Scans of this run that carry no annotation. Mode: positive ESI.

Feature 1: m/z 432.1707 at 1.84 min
    90.055, 999
    85.029, 177
    145.049, 109
    97.029, 74

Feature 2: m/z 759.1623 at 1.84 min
    417.047, 999
    441.092, 708
    321.049, 610
    261.028, 590
    399.081, 367
    381.069, 239
    279.039, 228
    291.039, 181
    351.060, 161
    338.274, 138

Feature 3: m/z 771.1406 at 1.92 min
    423.036, 999
    405.070, 481
    387.059, 247
    301.020, 87
    237.027, 78
    219.017, 62
    319.034, 55
    267.018, 41
    735.162, 41
    369.049, 40

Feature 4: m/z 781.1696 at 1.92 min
    433.065, 999
    405.070, 430
    387.058, 244
    301.023, 94
    237.029, 89
    219.017, 72
    351.040, 46
    369.050, 44
    323.042, 40
    736.905, 38

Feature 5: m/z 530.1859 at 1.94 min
    182.081, 999
    165.054, 453
    136.076, 240
    121.066, 37
    123.044, 35
    138.092, 22

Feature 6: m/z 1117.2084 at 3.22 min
    409.021, 999
    163.039, 604
    378.989, 373
    391.011, 248
    553.040, 206
    363.016, 167
    571.051, 159
    427.031, 145
    330.990, 136
    373.000, 136

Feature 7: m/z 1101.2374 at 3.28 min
    747.143, 999
    429.070, 313
    729.129, 217
    411.058, 182
    393.049, 146
    573.091, 105
    555.081, 93
    163.039, 92
    567.103, 52
    549.088, 43

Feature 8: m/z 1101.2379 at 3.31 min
    747.144, 999
    429.068, 347
    411.058, 298
    729.134, 252
    393.048, 201
    555.078, 151
    573.087, 133
    1043.319, 68
    638.896, 68
    523.076, 67

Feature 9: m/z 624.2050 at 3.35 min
    624.207, 999
    271.120, 387
    121.065, 172
    163.039, 157
    342.120, 149
    254.117, 140
    239.094, 124
    225.043, 93
    377.942, 70
    378.914, 68

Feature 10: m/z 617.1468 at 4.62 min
    617.138, 999
    331.100, 221
    599.138, 178
    581.129, 104
    396.218, 87
    180.957, 75
    174.921, 71
    544.443, 69
    100.029, 66
    60.033, 54

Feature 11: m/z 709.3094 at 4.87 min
    212.091, 999
    204.065, 390
    194.081, 311
    321.144, 166
    325.119, 154
    357.145, 96
    338.241, 94
    142.086, 73
    531.314, 73
    184.098, 60

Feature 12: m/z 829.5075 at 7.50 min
    783.462, 999
    829.506, 400
    743.430, 327
    519.295, 240
    703.404, 196
    462.215, 87
    731.532, 84
    341.696, 67

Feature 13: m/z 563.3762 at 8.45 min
    177.088, 999
    207.099, 919
    253.141, 576
    223.130, 461
    283.151, 182
    329.192, 139
    193.119, 127
    369.223, 52
    299.181, 46
    318.206, 40

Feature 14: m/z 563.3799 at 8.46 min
    177.088, 999
    207.099, 893
    253.141, 575
    223.130, 480
    283.152, 190
    193.120, 154
    329.192, 152
    337.166, 80
    172.822, 73
    70.930, 69

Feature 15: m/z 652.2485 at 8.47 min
    313.273, 999
    372.987, 979
    611.217, 470
    298.952, 291
    336.967, 221
    354.979, 178
    385.203, 147
    385.996, 139
    262.931, 125
    198.970, 116

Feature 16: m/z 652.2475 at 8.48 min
    313.273, 999
    372.988, 936
    611.216, 383
    336.967, 195
    298.953, 191
    385.202, 186
    338.164, 143
    198.968, 122
    338.206, 105
    354.977, 99

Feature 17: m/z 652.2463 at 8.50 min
    313.273, 999
    372.988, 916
    611.219, 394
    298.951, 205
    385.203, 196
    336.966, 164
    338.217, 123
    262.930, 104
    312.967, 100
    354.976, 90

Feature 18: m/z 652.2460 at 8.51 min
    313.273, 999
    372.988, 899
    611.215, 345
    298.952, 225
    338.218, 190
    198.970, 181
    385.204, 174
    354.978, 163
    336.967, 142
    471.244, 88

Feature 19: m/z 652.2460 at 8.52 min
    313.273, 999
    372.988, 838
    611.221, 424
    298.952, 188
    385.204, 159
    336.966, 138
    338.214, 133
    198.969, 86
    329.177, 83
    273.003, 80

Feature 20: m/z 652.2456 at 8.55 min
    313.273, 999
    372.989, 772
    611.220, 544
    338.305, 173
    336.968, 149
    385.200, 145
    280.941, 134
    298.952, 116
    338.270, 104
    262.929, 99

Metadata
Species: Thunbergia mysorensis
Acquired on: Orbitrap Fusion
Material: leaf
Setting: botanical garden, adult live plants
Title: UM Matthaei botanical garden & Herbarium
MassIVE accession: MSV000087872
